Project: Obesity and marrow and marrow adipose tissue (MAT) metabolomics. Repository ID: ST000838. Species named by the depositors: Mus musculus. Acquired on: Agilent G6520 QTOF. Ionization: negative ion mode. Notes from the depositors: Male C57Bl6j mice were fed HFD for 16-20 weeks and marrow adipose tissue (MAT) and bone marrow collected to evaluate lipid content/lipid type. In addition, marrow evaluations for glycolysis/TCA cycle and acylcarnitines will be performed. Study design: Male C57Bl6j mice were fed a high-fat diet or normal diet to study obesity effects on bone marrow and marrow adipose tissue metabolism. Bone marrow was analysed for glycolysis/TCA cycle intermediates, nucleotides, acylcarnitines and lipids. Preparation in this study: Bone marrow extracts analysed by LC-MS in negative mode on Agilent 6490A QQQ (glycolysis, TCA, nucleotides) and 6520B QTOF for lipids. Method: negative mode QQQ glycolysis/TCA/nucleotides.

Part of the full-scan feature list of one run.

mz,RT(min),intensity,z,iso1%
471.257,13.17,1.1e3,-,-
372.140,13.17,1.0e3,-,-
253.020,13.19,1.1e3,-,-
335.908,13.19,9.8e2,-,-
209.066,13.19,8.6e2,-,-
447.266,13.20,8.0e2,-,-
370.872,13.22,1.3e3,-,-
430.978,13.22,8.3e2,-,-
195.907,13.22,8.2e2,-,-
421.231,13.22,7.3e2,-,-
270.905,13.24,1.5e3,-,-
272.888,13.24,1.3e3,-,-
330.974,13.24,1.0e3,-,-
419.216,13.24,8.5e2,-,-
401.201,13.24,7.9e2,-,-
155.867,13.25,9.4e2,-,-
622.325,13.25,7.5e2,-,-
209.063,13.27,8.3e2,-,-
504.280,13.29,1.0e3,-,-
699.360,13.29,8.2e2,-,-
390.130,13.30,1.2e3,-,-
259.924,13.30,8.9e2,-,-
290.069,13.30,8.0e2,-,-
346.093,13.32,8.7e2,-,-
330.085,13.32,8.4e2,-,-
471.261,13.34,1.1e3,-,-
446.239,13.35,9.6e2,-,-
380.978,13.35,9.0e2,-,-
255.825,13.37,1.2e3,-,-
193.056,13.37,9.4e2,-,-
541.273,13.37,7.4e2,-,-
562.039,13.39,1.3e3,-,-
474.248,13.39,1.0e3,-,-
289.096,13.39,9.3e2,-,-
699.352,13.39,8.2e2,-,-
445.236,13.40,9.2e2,-,-
281.251,13.42,8.2e2,-,-
156.946,13.42,7.6e2,-,-
543.287,13.44,9.4e2,-,-
259.924,13.44,8.5e2,-,-
699.361,13.44,8.4e2,-,-
499.277,13.45,8.3e2,-,-
530.307,13.47,1.0e3,-,-
297.826,13.47,8.2e2,-,-
263.058,13.47,8.0e2,-,-
447.267,13.47,7.9e2,-,-
473.266,13.50,1.0e3,-,-
259.926,13.50,8.9e2,-,-
325.181,13.50,7.6e2,-,-
333.112,13.50,7.4e2,-,-
309.104,13.52,1.2e3,-,-
471.254,13.52,1.0e3,-,-
253.020,13.54,1.5e3,-,-
530.313,13.54,1.2e3,-,-
330.980,13.54,1.1e3,-,-
257.819,13.54,9.7e2,-,-
230.988,13.54,9.7e2,-,-
209.066,13.54,9.6e2,-,-
528.290,13.54,8.2e2,-,-
221.843,13.54,8.2e2,-,-
214.916,13.54,7.4e2,-,-
341.036,13.55,1.6e3,-,-
291.101,13.55,7.7e2,-,-
270.937,13.57,9.5e2,-,-
233.058,13.57,9.0e2,-,-
367.888,13.57,8.2e2,-,-
491.272,13.59,8.8e2,-,-
500.259,13.59,8.8e2,-,-
270.907,13.60,1.3e3,-,-
697.353,13.60,1.1e3,-,-
490.281,13.60,1.0e3,-,-
358.159,13.60,9.8e2,-,-
404.997,13.60,8.2e2,-,-
514.279,13.60,8.1e2,-,-
225.048,13.60,7.6e2,-,-
281.253,13.60,7.5e2,-,-
689.351,13.60,7.4e2,-,-
402.998,13.62,1.5e3,-,-
502.257,13.62,1.3e3,-,-
290.073,13.62,7.5e2,-,-
270.901,13.64,1.4e3,-,-
257.929,13.64,1.4e3,-,-
527.282,13.64,1.2e3,-,-
180.990,13.64,8.1e2,-,-
664.349,13.64,7.3e2,-,-
284.268,13.65,1.5e3,-,-
473.269,13.65,1.1e3,-,-
330.975,13.65,1.1e3,-,-
276.933,13.65,7.9e2,-,-
661.374,13.67,1.0e3,-,-
421.225,13.67,9.5e2,-,-
201.804,13.67,7.8e2,-,-
337.902,13.69,1.0e3,-,-
208.073,13.69,9.2e2,-,-
391.121,13.69,8.2e2,-,-
621.328,13.70,1.2e3,-,-
119.022,13.70,1.1e3,-,-
233.061,13.70,1.1e3,-,-
285.102,13.70,7.7e2,-,-
511.286,13.70,7.6e2,-,-
328.960,13.70,7.5e2,-,-
531.294,13.74,1.4e3,-,-
330.088,13.74,8.9e2,-,-
332.920,13.74,8.6e2,-,-
343.102,13.74,8.2e2,-,-
306.064,13.74,7.5e2,-,-
637.340,13.75,1.0e3,-,-
227.204,13.75,8.8e2,-,-
360.145,13.75,8.6e2,-,-
444.243,13.79,1.6e3,-,-
330.980,13.79,1.2e3,-,-
474.250,13.79,9.0e2,-,-
485.264,13.79,8.0e2,-,-
499.284,13.79,7.9e2,-,-
209.064,13.80,9.1e2,-,-
545.293,13.80,8.8e2,-,-
250.075,13.82,7.7e2,-,-
297.031,13.82,7.5e2,-,-
415.181,13.83,1.0e3,-,-
196.901,13.83,7.6e2,-,-
472.247,13.87,1.6e3,-,-
270.907,13.87,1.3e3,-,-
431.183,13.92,9.4e2,-,-
155.948,13.92,7.4e2,-,-
260.922,13.93,8.3e2,-,-
462.270,13.95,1.3e3,-,-
543.295,13.95,9.6e2,-,-
418.241,13.95,7.8e2,-,-
460.229,13.97,8.0e2,-,-
637.346,13.98,1.0e3,-,-
545.293,14.00,8.1e2,-,-
313.910,14.02,1.3e3,-,-
663.349,14.02,1.2e3,-,-
471.257,14.02,9.1e2,-,-
432.268,14.02,7.9e2,-,-
317.098,14.03,1.4e3,-,-
699.359,14.03,9.6e2,-,-
325.185,14.03,7.5e2,-,-
417.186,14.07,7.8e2,-,-
449.294,14.07,7.5e2,-,-
519.279,14.07,7.4e2,-,-
330.092,14.07,7.3e2,-,-
284.271,14.08,1.6e3,-,-
236.922,14.08,9.2e2,-,-
214.918,14.08,8.9e2,-,-
546.311,14.08,7.4e2,-,-
313.913,14.10,9.5e2,-,-
447.271,14.10,9.0e2,-,-
729.363,14.10,8.3e2,-,-
257.927,14.12,1.4e3,-,-
367.890,14.12,9.2e2,-,-
418.228,14.12,8.1e2,-,-
235.924,14.13,1.3e3,-,-
401.202,14.13,8.9e2,-,-
297.828,14.13,7.6e2,-,-
367.073,14.15,9.2e2,-,-
360.140,14.15,9.0e2,-,-
328.021,14.15,7.9e2,-,-
330.978,14.17,1.0e3,-,-
377.088,14.17,7.9e2,-,-
502.267,14.18,1.2e3,-,-
585.341,14.18,9.4e2,-,-
446.240,14.20,9.9e2,-,-
514.289,14.20,8.3e2,-,-
445.239,14.22,1.2e3,-,-
261.058,14.22,1.2e3,-,-
297.824,14.22,9.7e2,-,-
474.246,14.22,9.5e2,-,-
458.231,14.22,8.9e2,-,-
233.063,14.25,9.3e2,-,-
530.316,14.27,1.3e3,-,-
330.091,14.27,7.5e2,-,-
380.978,14.28,8.7e2,-,-
281.251,14.28,8.3e2,-,-
250.986,14.30,1.6e3,-,-
119.018,14.30,1.1e3,-,-
372.139,14.30,9.6e2,-,-
209.066,14.30,8.8e2,-,-
318.071,14.30,7.5e2,-,-
119.023,14.32,1.1e3,-,-
543.288,14.32,8.5e2,-,-
197.000,14.32,7.6e2,-,-
445.241,14.35,9.8e2,-,-
377.092,14.35,9.7e2,-,-
330.086,14.35,7.8e2,-,-
475.284,14.37,7.5e2,-,-
256.238,14.38,1.3e3,-,-
233.060,14.38,1.0e3,-,-
514.296,14.38,8.7e2,-,-
270.901,14.40,1.4e3,-,-
317.094,14.40,1.2e3,-,-
367.066,14.40,9.1e2,-,-
530.312,14.42,1.3e3,-,-
276.055,14.42,1.2e3,-,-
504.288,14.42,1.1e3,-,-
473.268,14.43,1.4e3,-,-
335.907,14.43,1.2e3,-,-
617.349,14.43,8.2e2,-,-
491.274,14.43,8.1e2,-,-
201.805,14.43,7.9e2,-,-
